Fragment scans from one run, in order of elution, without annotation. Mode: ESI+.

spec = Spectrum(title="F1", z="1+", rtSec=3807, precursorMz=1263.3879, mz_values=[266.988, 268.959, 281.048, 283.254, 295.180, 340.122, 341.055, 355.045, 355.945, 371.176, 414.983, 429.180, 430.018, 431.128, 446.208, 447.228, 495.528, 503.190, 505.227, 769.443, 770.238, 882.905, 904.756, 953.991, 1012.740, 1168.739, 1201.491, 1246.753], intensity_values=[15, 10, 21, 9, 12, 12, 33, 42, 21, 18, 29, 100, 33, 44, 15, 10, 24, 39, 9, 67, 17, 9, 11, 9, 15, 29, 25, 9])

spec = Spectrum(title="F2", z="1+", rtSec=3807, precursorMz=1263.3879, mz_values=[267.963, 280.962, 282.036, 325.101, 341.012, 342.046, 354.998, 356.102, 371.211, 372.182, 415.103, 416.355, 429.160, 430.188, 495.507, 503.174, 504.188, 519.125, 605.181, 608.629, 651.418, 751.147, 769.398, 1170.397, 1185.089, 1186.125, 1200.558, 1202.329], intensity_values=[11, 42, 29, 29, 26, 44, 100, 35, 8, 19, 20, 9, 90, 68, 18, 78, 22, 16, 10, 8, 13, 9, 64, 17, 8, 29, 35, 10])

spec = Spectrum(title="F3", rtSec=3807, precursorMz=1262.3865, mz_values=[265.091, 266.939, 281.033, 300.984, 325.004, 326.978, 341.024, 355.053, 355.909, 369.210, 371.170, 429.055, 445.271, 501.960, 503.124, 577.214, 600.756, 695.649, 741.113, 755.526, 977.429, 1003.893, 1184.625, 1185.412, 1198.435, 1199.368, 1230.467, 1244.933], intensity_values=[5, 13, 10, 4, 16, 8, 44, 75, 7, 5, 9, 100, 4, 7, 83, 11, 4, 4, 3, 4, 4, 4, 8, 29, 3, 21, 3, 3])

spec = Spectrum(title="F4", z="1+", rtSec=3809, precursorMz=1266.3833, mz_values=[281.039, 328.225, 341.191, 343.129, 355.252, 356.089, 357.009, 415.118, 429.282, 430.196, 430.991, 432.239, 433.330, 445.233, 447.093, 448.204, 503.491, 505.214, 507.078, 593.149, 726.300, 770.523, 771.171, 772.587, 833.323, 965.438, 1189.227, 1203.581], intensity_values=[30, 15, 14, 22, 22, 37, 21, 23, 100, 70, 24, 25, 17, 22, 9, 15, 13, 50, 53, 17, 11, 62, 31, 20, 10, 20, 85, 56])

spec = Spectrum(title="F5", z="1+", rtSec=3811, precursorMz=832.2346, mz_values=[147.065, 149.044, 167.055, 184.073, 207.032, 221.083, 223.063, 225.042, 239.094, 266.998, 268.977, 281.050, 285.009, 295.102, 299.061, 326.964, 341.017, 344.975, 355.069, 359.027, 373.080, 400.983, 415.035, 418.994, 429.087, 460.949, 475.001, 489.053], intensity_values=[2, 32, 7, 2, 1, 40, 1, 19, 20, 4, 1, 34, 25, 2, 43, 3, 17, 10, 100, 25, 1, 9, 21, 5, 5, 2, 1, 2])

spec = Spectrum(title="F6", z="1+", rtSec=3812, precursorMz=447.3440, mz_values=[85.104, 99.063, 141.042, 148.973, 167.042, 287.354, 289.099, 289.805, 307.173, 429.414, 431.094], intensity_values=[19, 16, 71, 6, 2, 2, 100, 3, 32, 1, 20])

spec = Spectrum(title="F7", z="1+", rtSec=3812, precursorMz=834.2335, mz_values=[149.044, 167.055, 184.072, 221.083, 222.084, 223.080, 225.042, 239.094, 281.050, 282.050, 283.047, 285.008, 286.008, 287.005, 299.061, 300.061, 301.058, 341.016, 343.014, 344.975, 355.068, 356.069, 357.066, 359.027, 360.027, 361.024, 415.035, 417.034], intensity_values=[64, 13, 11, 65, 14, 13, 32, 30, 43, 15, 16, 38, 13, 15, 56, 22, 21, 17, 12, 12, 100, 49, 68, 26, 12, 18, 16, 17])

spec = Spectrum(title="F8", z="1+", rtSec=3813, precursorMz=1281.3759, mz_values=[293.197, 342.003, 355.058, 408.817, 473.251, 573.752, 584.714, 594.367, 771.103, 785.398, 870.752, 920.437, 926.399, 1003.645, 1047.652, 1122.047, 1186.084, 1219.164, 1221.209, 1223.292, 1235.055, 1235.746, 1246.113, 1249.081, 1251.291, 1252.135, 1263.155, 1264.146], intensity_values=[32, 32, 34, 98, 42, 67, 64, 97, 76, 50, 64, 43, 49, 54, 28, 73, 27, 74, 100, 41, 45, 52, 51, 92, 52, 55, 57, 51])

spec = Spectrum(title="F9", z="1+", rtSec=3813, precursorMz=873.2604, mz_values=[455.360, 575.503, 577.471, 593.533, 599.614, 622.291, 645.512, 687.670, 689.632, 690.807, 694.339, 727.741, 731.684, 740.824, 785.695, 787.611, 788.712, 812.771, 813.638, 814.708, 826.846, 829.766, 837.154, 841.703, 843.984, 855.076, 855.915, 856.874], intensity_values=[8, 7, 8, 10, 43, 8, 6, 20, 15, 7, 6, 6, 19, 9, 11, 9, 7, 27, 100, 73, 14, 22, 8, 7, 6, 66, 21, 6])

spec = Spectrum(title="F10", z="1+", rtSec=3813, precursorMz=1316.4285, mz_values=[341.338, 424.256, 432.397, 577.166, 668.455, 836.753, 1101.823, 1176.409, 1186.660, 1257.156, 1285.262, 1299.195, 1300.160], intensity_values=[19, 52, 29, 35, 54, 21, 38, 54, 68, 100, 9, 48, 25])

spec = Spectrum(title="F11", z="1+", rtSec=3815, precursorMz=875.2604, mz_values=[391.259, 449.323, 506.293, 507.357, 573.286, 601.815, 624.221, 658.606, 690.040, 692.739, 713.633, 715.423, 733.664, 734.675, 736.485, 751.809, 754.738, 756.659, 758.591, 790.909, 815.759, 831.668, 832.669, 857.005, 857.964], intensity_values=[3, 1, 2, 5, 5, 3, 2, 4, 2, 3, 1, 3, 100, 33, 2, 2, 2, 4, 6, 1, 6, 70, 32, 2, 4])

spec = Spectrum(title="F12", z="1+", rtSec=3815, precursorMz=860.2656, mz_values=[208.029, 355.078, 356.007, 430.274, 504.251, 547.537, 561.584, 563.454, 573.538, 577.269, 578.235, 589.596, 590.661, 615.575, 654.619, 675.618, 677.827, 678.704, 719.808, 742.258, 773.729, 774.615, 801.499, 802.655, 817.732, 825.759, 843.467, 844.448], intensity_values=[10, 17, 19, 7, 8, 10, 8, 19, 14, 7, 10, 17, 7, 7, 7, 8, 7, 13, 6, 20, 10, 8, 63, 100, 6, 8, 48, 14])

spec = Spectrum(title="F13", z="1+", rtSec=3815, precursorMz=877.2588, mz_values=[184.062, 266.998, 267.990, 313.176, 341.117, 355.165, 356.046, 371.134, 372.176, 429.094, 430.179, 445.196, 446.153, 603.566, 631.676, 637.456, 733.723, 734.751, 735.697, 736.702, 757.670, 789.760, 800.566, 817.600, 818.677, 833.644, 859.005, 859.822], intensity_values=[11, 11, 5, 5, 8, 30, 16, 19, 30, 23, 29, 30, 29, 4, 5, 5, 6, 12, 100, 61, 5, 9, 8, 11, 4, 28, 7, 15])

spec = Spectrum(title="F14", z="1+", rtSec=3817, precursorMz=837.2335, mz_values=[149.044, 151.041, 221.083, 222.084, 223.080, 225.042, 227.038, 239.094, 281.050, 283.047, 284.048, 285.008, 287.006, 299.060, 300.061, 301.057, 302.058, 355.068, 356.069, 357.066, 358.067, 359.062, 361.025, 417.032, 418.033, 653.602, 654.609, 777.593], intensity_values=[62, 25, 40, 25, 40, 23, 19, 25, 29, 31, 16, 27, 25, 37, 28, 44, 25, 45, 63, 100, 74, 34, 30, 23, 21, 61, 21, 27])

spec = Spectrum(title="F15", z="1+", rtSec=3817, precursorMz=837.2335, mz_values=[266.975, 268.053, 268.996, 270.017, 281.096, 282.030, 283.053, 284.021, 285.012, 355.087, 356.058, 357.089, 358.097, 359.070, 360.091, 430.162, 431.124, 432.052, 433.134, 504.207, 505.152, 506.136, 507.132, 508.205, 777.666, 778.701, 819.465, 820.283], intensity_values=[8, 7, 11, 6, 17, 14, 26, 11, 6, 41, 55, 100, 73, 38, 14, 6, 12, 9, 7, 5, 7, 14, 11, 6, 50, 33, 6, 9])

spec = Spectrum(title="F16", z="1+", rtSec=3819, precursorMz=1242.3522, mz_values=[1241.419, 1242.416], intensity_values=[14, 100])

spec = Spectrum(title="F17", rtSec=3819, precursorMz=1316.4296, mz_values=[414.240, 586.713, 707.708, 769.177, 804.454, 975.932, 977.850, 1000.126, 1004.779, 1036.904, 1052.542, 1067.454, 1113.621, 1148.354, 1160.115, 1171.041, 1172.204, 1184.942, 1256.355, 1256.977, 1257.709, 1271.139, 1279.468, 1284.564, 1289.415, 1298.381, 1299.201, 1300.156], intensity_values=[84, 27, 19, 44, 29, 33, 49, 72, 26, 35, 88, 56, 34, 30, 41, 44, 41, 72, 96, 100, 30, 55, 65, 24, 43, 23, 20, 37])

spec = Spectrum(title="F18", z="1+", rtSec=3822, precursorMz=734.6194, mz_values=[184.043, 263.188, 409.350, 435.362, 437.372, 438.257, 463.469, 489.508, 573.587, 601.578, 602.441, 629.676, 699.605, 717.613, 718.344], intensity_values=[43, 2, 1, 64, 52, 1, 1, 1, 1, 100, 2, 1, 7, 55, 2])

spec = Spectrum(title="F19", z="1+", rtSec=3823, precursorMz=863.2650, mz_values=[208.090, 221.138, 355.123, 357.165, 358.269, 400.235, 429.284, 474.125, 563.429, 564.831, 575.535, 576.540, 578.177, 606.310, 618.031, 620.565, 655.461, 679.660, 717.540, 721.804, 722.778, 775.741, 797.908, 803.585, 804.677, 832.921, 845.479, 846.237], intensity_values=[15, 31, 38, 40, 17, 14, 29, 18, 25, 30, 32, 30, 18, 18, 15, 18, 28, 32, 24, 20, 20, 20, 47, 100, 68, 17, 32, 22])

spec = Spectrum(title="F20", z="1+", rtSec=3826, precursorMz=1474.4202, mz_values=[343.153, 429.187, 599.598, 831.771, 839.652, 847.491, 873.611, 875.637, 901.486, 1216.863, 1436.463, 1457.305], intensity_values=[8, 20, 18, 29, 4, 18, 100, 81, 38, 13, 15, 6])

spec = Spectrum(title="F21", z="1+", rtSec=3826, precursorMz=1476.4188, mz_values=[599.619, 600.414, 601.497, 602.637, 603.682, 848.344, 874.565, 875.465, 876.536, 1406.115, 1412.275, 1432.854], intensity_values=[10, 38, 37, 62, 18, 23, 23, 90, 100, 5, 10, 27])

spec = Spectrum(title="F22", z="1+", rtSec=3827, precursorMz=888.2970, mz_values=[563.699, 573.447, 574.583, 575.555, 587.477, 589.499, 590.518, 616.750, 631.583, 632.552, 703.698, 705.685, 769.467, 800.039, 800.724, 801.665, 815.724, 825.922, 828.678, 829.714, 830.671, 831.531, 842.937, 843.806, 852.050, 869.818, 870.733, 871.786], intensity_values=[3, 4, 6, 6, 4, 7, 13, 4, 9, 7, 5, 30, 5, 4, 5, 7, 4, 4, 11, 100, 5, 4, 5, 7, 4, 14, 27, 5])

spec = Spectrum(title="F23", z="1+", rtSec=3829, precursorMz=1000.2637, mz_values=[106.136, 113.904, 138.943, 184.069, 235.236, 237.078, 238.079, 239.075, 240.074, 283.068, 311.095, 382.741, 397.289, 499.978, 509.408, 533.900, 598.679, 620.357, 943.351], intensity_values=[2, 3, 3, 4, 3, 100, 38, 41, 9, 3, 4, 3, 3, 3, 3, 3, 3, 3, 3])

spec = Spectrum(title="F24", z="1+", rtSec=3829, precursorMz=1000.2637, mz_values=[207.065, 237.016, 238.036, 239.038, 240.093, 267.052, 281.257, 283.055, 311.119, 312.036, 312.996, 341.099, 343.065, 355.135, 356.198, 357.111, 371.144, 373.052, 374.052, 386.238, 387.088, 429.140, 431.234, 446.182, 447.150, 460.399, 607.317, 609.231], intensity_values=[8, 100, 60, 54, 17, 5, 5, 11, 12, 9, 8, 5, 5, 14, 7, 18, 6, 6, 5, 6, 6, 5, 8, 7, 8, 10, 5, 12])

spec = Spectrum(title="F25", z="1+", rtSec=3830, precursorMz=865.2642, mz_values=[184.102, 355.120, 356.084, 357.081, 358.135, 545.538, 549.697, 577.644, 585.625, 591.497, 609.468, 611.488, 637.504, 679.023, 681.600, 682.638, 723.734, 745.864, 780.624, 782.728, 783.766, 801.817, 804.891, 805.631, 806.588, 807.751, 846.702, 847.583], intensity_values=[6, 2, 4, 2, 3, 3, 2, 3, 2, 3, 4, 3, 2, 2, 20, 10, 3, 2, 3, 3, 3, 8, 7, 100, 50, 3, 3, 6])

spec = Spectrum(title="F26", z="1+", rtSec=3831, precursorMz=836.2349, mz_values=[149.044, 151.041, 167.054, 221.083, 222.084, 223.080, 225.042, 227.038, 239.094, 241.090, 281.050, 282.050, 283.047, 285.008, 287.006, 299.060, 300.061, 301.057, 343.014, 355.068, 356.069, 357.066, 358.066, 359.061, 360.028, 361.024, 417.032, 652.597], intensity_values=[59, 16, 13, 60, 21, 24, 23, 14, 19, 15, 33, 14, 32, 23, 23, 36, 25, 40, 18, 54, 52, 100, 36, 25, 13, 29, 27, 29])

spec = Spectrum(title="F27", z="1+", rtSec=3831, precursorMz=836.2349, mz_values=[221.154, 267.063, 267.998, 269.091, 281.048, 282.046, 283.072, 284.082, 343.115, 355.106, 356.103, 357.102, 358.099, 359.063, 417.166, 430.133, 431.144, 432.174, 433.219, 504.168, 505.172, 506.222, 507.142, 579.239, 581.154, 776.675, 777.751, 819.267], intensity_values=[4, 11, 5, 10, 23, 13, 23, 8, 4, 52, 52, 100, 38, 32, 4, 6, 13, 8, 6, 5, 17, 10, 14, 4, 5, 30, 19, 8])

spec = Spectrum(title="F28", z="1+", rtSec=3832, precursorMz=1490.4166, mz_values=[717.416, 873.534, 874.763, 875.715, 900.627, 917.494, 1454.901, 1471.962, 1474.234], intensity_values=[56, 50, 38, 29, 97, 90, 72, 21, 100])

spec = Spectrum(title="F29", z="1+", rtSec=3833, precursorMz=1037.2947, mz_values=[340.936, 355.100, 402.266, 429.164, 430.253, 442.438, 461.334, 462.448, 503.220, 564.391, 593.090, 666.291, 671.558, 713.189, 728.494, 757.619, 861.628, 864.956, 866.629, 880.616, 949.905, 952.874, 961.895, 964.956, 977.674, 979.951, 998.761, 1021.824], intensity_values=[70, 29, 100, 57, 34, 45, 49, 35, 77, 34, 44, 38, 81, 35, 91, 39, 35, 43, 69, 49, 63, 76, 41, 32, 73, 53, 31, 33])

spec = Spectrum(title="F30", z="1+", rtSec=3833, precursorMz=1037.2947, mz_values=[384.341, 402.344, 412.239, 415.215, 431.315, 432.283, 626.619, 668.746, 701.653, 727.658, 728.488, 755.682, 820.592, 874.709, 876.261, 934.826, 952.955, 966.170, 972.761, 976.055, 977.622, 978.500, 980.905, 989.817, 996.080, 1018.939, 1020.036, 1021.313], intensity_values=[59, 65, 44, 23, 32, 28, 23, 20, 26, 43, 29, 70, 37, 26, 21, 22, 56, 25, 22, 21, 34, 37, 42, 21, 23, 100, 65, 27])

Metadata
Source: Mus musculus
MS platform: LTQ Orbitrap Velos Pro
Material: lung
Method: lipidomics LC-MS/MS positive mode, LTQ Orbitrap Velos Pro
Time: 2 days
Data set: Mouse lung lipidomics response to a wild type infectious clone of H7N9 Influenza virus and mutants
